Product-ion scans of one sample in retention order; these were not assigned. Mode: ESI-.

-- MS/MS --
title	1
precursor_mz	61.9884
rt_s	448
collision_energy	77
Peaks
	61.988;100.0
	45.994;8.4

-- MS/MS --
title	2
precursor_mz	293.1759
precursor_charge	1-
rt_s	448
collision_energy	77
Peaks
	293.177;4.4
	274.881;12.2
	236.106;56.6
	232.924;4.1
	221.155;100.0
	220.147;48.4
	216.193;3.2
	214.913;4.5
	192.116;6.8
	71.014;4.3
	70.077;2.6
	52.900;2.6

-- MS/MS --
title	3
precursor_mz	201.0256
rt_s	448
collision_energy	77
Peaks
	201.027;4.0
	157.036;5.1
	59.014;100.0

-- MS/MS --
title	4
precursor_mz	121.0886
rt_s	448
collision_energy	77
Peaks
	121.089;100.0
	106.268;3.2
	85.826;3.8
	55.467;3.1
	46.427;3.3

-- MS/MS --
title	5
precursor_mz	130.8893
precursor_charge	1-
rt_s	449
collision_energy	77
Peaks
	130.889;100.0
	87.045;0.5

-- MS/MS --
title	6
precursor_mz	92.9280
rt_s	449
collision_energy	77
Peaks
	92.928;100.0
	77.603;2.6
	42.372;2.5

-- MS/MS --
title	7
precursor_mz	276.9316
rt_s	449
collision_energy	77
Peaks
	276.933;62.4
	258.922;100.0
	240.911;16.3
	214.914;31.9

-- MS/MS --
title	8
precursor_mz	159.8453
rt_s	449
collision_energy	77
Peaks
	159.845;69.6
	99.012;8.1
	61.988;100.0

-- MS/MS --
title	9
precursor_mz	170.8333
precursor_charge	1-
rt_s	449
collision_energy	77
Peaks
	170.833;100.0
	134.029;0.9
	128.901;1.6
	127.077;1.0
	102.999;1.0

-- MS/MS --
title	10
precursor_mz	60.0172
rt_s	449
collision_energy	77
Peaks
	60.017;100.0

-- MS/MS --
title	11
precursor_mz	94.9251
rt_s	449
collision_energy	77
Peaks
	94.925;100.0
	81.026;3.3
	76.970;8.4
	70.957;3.7
	49.024;4.2

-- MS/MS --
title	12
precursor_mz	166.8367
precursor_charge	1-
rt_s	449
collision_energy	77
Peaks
	166.836;100.0
	148.973;32.3
	138.953;7.2
	76.971;7.4

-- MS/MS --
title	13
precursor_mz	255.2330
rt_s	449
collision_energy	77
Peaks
	255.233;100.0
	198.955;10.9

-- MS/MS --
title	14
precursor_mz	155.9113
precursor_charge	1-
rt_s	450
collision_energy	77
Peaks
	155.911;32.8
	61.988;100.0
	45.994;4.0

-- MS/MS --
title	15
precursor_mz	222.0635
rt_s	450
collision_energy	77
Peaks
	118.216;97.4
	85.480;82.5
	75.516;95.9
	61.546;100.0
	57.470;87.4
	56.673;86.1
	50.067;87.5
	49.792;96.5

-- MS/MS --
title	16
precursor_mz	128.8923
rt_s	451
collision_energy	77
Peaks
	128.892;100.0
	110.093;0.8
	103.089;0.7
	44.942;0.7

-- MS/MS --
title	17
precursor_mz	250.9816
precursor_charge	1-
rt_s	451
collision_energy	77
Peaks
	196.995;100.0
	178.984;89.1
	129.093;68.9
	98.001;88.7
	74.934;80.3

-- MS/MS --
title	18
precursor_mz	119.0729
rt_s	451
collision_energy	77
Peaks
	119.073;100.0
	107.125;2.6
	51.070;2.2
	49.992;2.1

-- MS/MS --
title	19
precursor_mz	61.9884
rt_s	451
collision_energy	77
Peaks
	61.988;100.0
	45.993;7.2

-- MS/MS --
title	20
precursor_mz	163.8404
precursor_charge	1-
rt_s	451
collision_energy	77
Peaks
	163.841;100.0
	142.120;1.3
	42.059;1.4

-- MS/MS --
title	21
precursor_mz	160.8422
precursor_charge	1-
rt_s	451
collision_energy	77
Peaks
	160.842;100.0
	87.307;1.4
	84.737;1.7
	84.501;1.4
	51.954;1.5

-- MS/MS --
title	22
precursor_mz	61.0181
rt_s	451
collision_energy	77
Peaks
	61.018;100.0

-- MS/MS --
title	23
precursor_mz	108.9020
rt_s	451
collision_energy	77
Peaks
	108.902;100.0
	72.832;16.3
	72.050;17.2
	53.374;14.5

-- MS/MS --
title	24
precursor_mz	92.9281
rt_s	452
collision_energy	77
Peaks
	92.928;100.0
	59.982;2.5
	58.695;2.4
	50.241;2.2
	50.228;2.3

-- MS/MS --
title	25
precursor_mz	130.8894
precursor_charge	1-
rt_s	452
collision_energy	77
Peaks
	130.889;100.0
	124.070;0.8
	87.045;1.8
	52.079;0.8

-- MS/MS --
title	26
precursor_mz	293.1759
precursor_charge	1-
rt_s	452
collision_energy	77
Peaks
	274.880;6.6
	236.106;53.6
	221.155;100.0
	220.147;48.2
	193.159;3.0
	192.117;5.8
	125.854;2.5
	119.051;2.4
	71.014;7.9

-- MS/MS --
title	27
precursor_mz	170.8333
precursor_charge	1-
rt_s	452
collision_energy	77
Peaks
	170.833;100.0
	138.949;0.8
	128.901;1.2
	127.076;0.7
	66.992;0.8

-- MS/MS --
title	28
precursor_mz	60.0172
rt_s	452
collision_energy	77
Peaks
	60.017;100.0

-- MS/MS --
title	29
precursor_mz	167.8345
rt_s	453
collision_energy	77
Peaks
	167.835;100.0
	159.868;4.1
	132.868;9.5
	77.981;4.5

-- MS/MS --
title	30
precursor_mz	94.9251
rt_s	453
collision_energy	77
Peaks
	94.925;100.0
	79.678;3.4
	78.193;3.2
	77.736;3.4
	76.970;4.9
	76.443;4.2
	62.964;3.9
	62.273;3.5

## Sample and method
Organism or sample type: Escherichia coli
Instrument: Thermo Orbitrap Exploris 240
Material: bacterial cell pellet
Treatment: untreated growth control
Time: 2 h
Strain: clinical isolate
Run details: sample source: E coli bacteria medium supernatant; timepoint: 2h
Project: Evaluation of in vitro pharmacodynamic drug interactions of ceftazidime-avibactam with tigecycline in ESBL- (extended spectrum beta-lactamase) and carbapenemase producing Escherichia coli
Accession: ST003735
